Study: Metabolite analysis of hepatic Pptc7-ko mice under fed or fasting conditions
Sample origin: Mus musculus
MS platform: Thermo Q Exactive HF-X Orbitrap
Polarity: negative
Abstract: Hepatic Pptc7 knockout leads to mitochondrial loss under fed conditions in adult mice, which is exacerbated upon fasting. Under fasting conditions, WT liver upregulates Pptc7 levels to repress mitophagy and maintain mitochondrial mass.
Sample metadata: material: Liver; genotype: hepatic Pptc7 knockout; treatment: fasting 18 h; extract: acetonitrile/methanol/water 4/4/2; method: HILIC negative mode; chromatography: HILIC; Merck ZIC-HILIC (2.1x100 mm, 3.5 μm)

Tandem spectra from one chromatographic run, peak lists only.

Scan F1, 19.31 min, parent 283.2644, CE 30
m/z 201.025|1  283.264|100

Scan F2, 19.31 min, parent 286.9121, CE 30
m/z 232.925|100

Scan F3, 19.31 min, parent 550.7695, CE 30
m/z 62.926|1  158.183|1  226.938|3  260.729|1  274.881|11  283.169|1  294.833|1  296.940|1  508.811|2  532.759|53  550.770|100

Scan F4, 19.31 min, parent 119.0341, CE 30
m/z 50.437|72  57.632|59  67.398|56  70.261|61  75.819|67  77.229|56  94.029|100  99.837|65  111.238|68

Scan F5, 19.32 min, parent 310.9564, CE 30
m/z 232.924|2  274.881|100  292.892|56

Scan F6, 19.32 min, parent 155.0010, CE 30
m/z 59.013|100  136.936|3

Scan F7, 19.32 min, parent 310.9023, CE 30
m/z 232.925|3  274.881|100  292.892|56

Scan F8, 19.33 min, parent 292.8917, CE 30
m/z 232.925|17  274.881|100  292.892|24

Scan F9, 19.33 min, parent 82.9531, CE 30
m/z 66.958|3  82.953|100

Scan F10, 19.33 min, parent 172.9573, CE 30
m/z 154.947|100  172.957|14

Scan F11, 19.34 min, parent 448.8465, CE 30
m/z 412.826|100

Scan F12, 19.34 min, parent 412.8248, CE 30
m/z 82.953|2  370.869|1  412.825|100

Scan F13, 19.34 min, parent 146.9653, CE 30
m/z 56.030|6  61.987|100  65.062|6  120.025|7

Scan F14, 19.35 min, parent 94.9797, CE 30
m/z 76.969|100  94.980|23

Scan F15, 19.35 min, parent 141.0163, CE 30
m/z 59.013|100  85.888|12  92.888|11  105.088|10  121.116|16

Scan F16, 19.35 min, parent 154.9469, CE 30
m/z 59.013|100  136.936|3  154.947|27

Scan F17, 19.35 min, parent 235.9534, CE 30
m/z 59.013|3  61.987|100  217.909|4

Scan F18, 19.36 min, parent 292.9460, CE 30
m/z 232.925|19  274.881|100

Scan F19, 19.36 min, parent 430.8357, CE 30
m/z 412.825|100

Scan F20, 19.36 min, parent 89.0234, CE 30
m/z 60.992|2  71.013|3  82.025|1  87.008|1  89.023|100

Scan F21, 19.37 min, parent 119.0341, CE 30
m/z 50.724|61  55.816|67  57.019|63  74.915|75  78.345|75  94.029|100

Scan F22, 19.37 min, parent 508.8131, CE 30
m/z 412.826|5  490.802|44  508.813|100

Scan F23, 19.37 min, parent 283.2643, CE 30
m/z 283.264|100

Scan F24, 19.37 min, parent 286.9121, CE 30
m/z 232.925|100

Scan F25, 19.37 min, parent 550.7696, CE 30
m/z 51.019|1  151.054|2  191.908|1  210.210|1  226.934|3  226.947|2  236.187|1  274.881|11  300.034|3  390.207|1  482.099|1  501.953|1  508.813|3  532.759|49  550.770|100

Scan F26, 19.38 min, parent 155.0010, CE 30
m/z 59.013|100  136.936|3

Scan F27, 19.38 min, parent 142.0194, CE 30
m/z 55.510|24  57.789|29  59.013|100  60.016|89  62.552|27  107.285|31

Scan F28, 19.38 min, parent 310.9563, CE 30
m/z 232.925|3  274.881|100  292.892|57

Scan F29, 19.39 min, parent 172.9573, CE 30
m/z 154.947|100  172.957|13

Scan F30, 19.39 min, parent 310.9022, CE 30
m/z 232.925|3  274.881|100  292.892|57

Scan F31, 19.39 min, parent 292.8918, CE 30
m/z 232.925|16  274.881|100  292.892|25

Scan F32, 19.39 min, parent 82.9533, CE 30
m/z 66.958|3  82.953|100

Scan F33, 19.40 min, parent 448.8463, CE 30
m/z 412.825|100

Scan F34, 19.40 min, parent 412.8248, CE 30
m/z 82.953|2  370.869|1  412.825|100

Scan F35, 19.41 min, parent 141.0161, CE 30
m/z 51.180|14  57.820|14  59.013|100  59.435|17  63.496|15  63.771|14  92.370|16  111.894|15

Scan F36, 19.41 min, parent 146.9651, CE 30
m/z 50.177|6  53.744|6  58.109|6  60.397|6  61.987|100  65.509|6  69.455|5  76.106|6  87.496|6

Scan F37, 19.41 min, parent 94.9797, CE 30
m/z 76.969|100  94.980|26

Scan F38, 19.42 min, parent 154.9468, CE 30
m/z 59.013|100  136.936|3  154.947|25

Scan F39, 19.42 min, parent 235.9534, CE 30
m/z 59.013|3  61.987|100  217.909|5

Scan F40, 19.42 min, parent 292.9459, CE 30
m/z 232.925|17  274.881|100

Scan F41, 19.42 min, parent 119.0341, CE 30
m/z 50.056|80  51.026|86  52.786|82  55.480|100  101.342|86  107.645|74

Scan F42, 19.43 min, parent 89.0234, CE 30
m/z 60.992|2  71.013|2  78.925|1  87.008|2  89.023|100

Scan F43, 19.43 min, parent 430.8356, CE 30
m/z 412.825|100

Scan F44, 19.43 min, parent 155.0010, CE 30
m/z 59.013|100  136.936|2

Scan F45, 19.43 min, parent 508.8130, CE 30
m/z 412.825|6  490.803|42  508.813|100

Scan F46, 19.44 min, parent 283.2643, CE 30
m/z 283.265|100

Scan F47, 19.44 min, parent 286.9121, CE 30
m/z 232.925|100

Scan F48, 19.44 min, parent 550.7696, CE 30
m/z 128.964|1  158.189|1  226.883|1  226.933|2  226.946|3  274.881|11  325.946|1  508.816|2  532.759|50  550.770|100

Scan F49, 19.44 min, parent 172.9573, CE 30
m/z 154.947|100  172.957|13

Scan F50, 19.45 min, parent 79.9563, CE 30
m/z 79.909|1  79.956|100  80.002|1

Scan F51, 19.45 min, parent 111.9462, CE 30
m/z 54.053|12  72.063|12  73.102|14  79.956|100

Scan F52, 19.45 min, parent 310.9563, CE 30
m/z 232.924|3  274.881|100  292.892|56

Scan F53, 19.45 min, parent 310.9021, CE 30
m/z 232.925|3  274.881|100  292.892|57

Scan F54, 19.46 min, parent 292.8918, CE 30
m/z 232.925|17  274.881|100  292.892|25

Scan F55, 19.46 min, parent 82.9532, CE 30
m/z 66.958|4  82.953|100

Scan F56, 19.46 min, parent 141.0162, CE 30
m/z 59.013|100  60.017|10  62.348|9  63.632|9  75.841|9  86.659|11  93.410|10  94.453|10  95.691|12  98.516|10

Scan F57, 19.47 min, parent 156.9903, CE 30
m/z 59.013|100  61.017|7

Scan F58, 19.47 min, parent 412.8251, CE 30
m/z 82.953|2  370.869|1  412.825|100

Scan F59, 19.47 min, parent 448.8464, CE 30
m/z 412.825|100

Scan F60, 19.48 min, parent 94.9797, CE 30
m/z 76.969|100  94.980|24

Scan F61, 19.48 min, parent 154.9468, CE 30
m/z 59.013|100  136.936|3  154.947|27

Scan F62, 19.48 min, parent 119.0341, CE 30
m/z 61.987|100  79.994|71  89.987|74  94.029|68  101.948|68

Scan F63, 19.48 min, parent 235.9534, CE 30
m/z 59.013|3  61.987|100  217.909|5
